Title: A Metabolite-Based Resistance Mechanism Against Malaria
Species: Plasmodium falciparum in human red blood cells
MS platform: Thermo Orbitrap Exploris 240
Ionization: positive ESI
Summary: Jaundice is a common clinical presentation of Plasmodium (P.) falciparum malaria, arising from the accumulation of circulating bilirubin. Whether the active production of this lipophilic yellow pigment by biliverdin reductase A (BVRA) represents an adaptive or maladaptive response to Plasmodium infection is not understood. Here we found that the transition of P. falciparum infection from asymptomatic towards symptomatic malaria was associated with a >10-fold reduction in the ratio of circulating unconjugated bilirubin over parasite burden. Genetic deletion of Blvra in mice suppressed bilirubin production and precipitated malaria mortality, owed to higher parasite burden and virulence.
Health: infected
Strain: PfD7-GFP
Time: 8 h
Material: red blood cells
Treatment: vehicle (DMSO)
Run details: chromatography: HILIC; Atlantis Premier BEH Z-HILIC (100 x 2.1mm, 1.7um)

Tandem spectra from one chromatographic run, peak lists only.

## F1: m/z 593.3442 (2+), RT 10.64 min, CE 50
m/z	569.0698	1081.6669
RelativeIntensity	100.0	96.1

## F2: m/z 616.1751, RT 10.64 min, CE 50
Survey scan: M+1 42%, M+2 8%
m/z	557.1636	498.1512	616.1782	497.1444	246.8859	83.0319	70.9144	88.0767
RelativeIntensity	100.0	84.2	75.6	70.7	26.3	25.3	24.3	23.7

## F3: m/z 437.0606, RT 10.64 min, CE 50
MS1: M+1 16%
m/z	385.9774	210.5537	243.7412	83.4379	165.6142	310.4644
RelativeIntensity	100.0	99.7	87.5	85.4	81.6	81.4

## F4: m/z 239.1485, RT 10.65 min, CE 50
m/z	89.0598	131.1180	88.0755	70.0651	112.0995	152.0376
RelativeIntensity	100.0	77.8	57.1	36.2	34.6	30.9

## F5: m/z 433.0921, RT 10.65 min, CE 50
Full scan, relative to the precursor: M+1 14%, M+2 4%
m/z	365.1050	383.7131	229.1958	182.0172
RelativeIntensity	100.0	54.4	50.1	49.8

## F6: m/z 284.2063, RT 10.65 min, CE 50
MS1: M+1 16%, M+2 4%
m/z	83.7294	69.8712	99.5358	166.2781	245.8630	56.8033	82.0441
RelativeIntensity	100.0	96.9	89.4	87.5	84.4	83.3	78.7

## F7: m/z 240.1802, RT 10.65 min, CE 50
m/z	195.0793	220.1100	95.0617	93.8610	148.0847
RelativeIntensity	100.0	44.1	39.5	38.6	37.3

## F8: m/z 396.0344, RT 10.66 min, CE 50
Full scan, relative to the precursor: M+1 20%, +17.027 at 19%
m/z	101.3492	198.0681	151.3100	66.2518	302.0217	51.5520
RelativeIntensity	100.0	92.5	92.0	88.3	87.1	75.3

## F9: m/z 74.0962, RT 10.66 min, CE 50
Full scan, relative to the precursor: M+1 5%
m/z	74.0964	46.0651
RelativeIntensity	100.0	10.8

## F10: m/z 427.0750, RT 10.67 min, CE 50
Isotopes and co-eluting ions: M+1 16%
m/z	98.9761	55.7698	243.0196	142.8201
RelativeIntensity	100.0	87.8	86.0	83.8

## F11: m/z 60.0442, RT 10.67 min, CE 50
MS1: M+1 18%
m/z	60.0443	43.0178	42.0338	44.1433	45.0572
RelativeIntensity	100.0	36.2	2.8	1.2	1.2

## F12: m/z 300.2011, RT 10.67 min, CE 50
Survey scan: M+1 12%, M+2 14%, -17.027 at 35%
m/z	170.2908	106.5333	143.3515	55.3724	183.1820	137.2980	104.9221	57.1122
RelativeIntensity	100.0	97.1	87.5	82.1	82.0	77.6	76.9	75.9
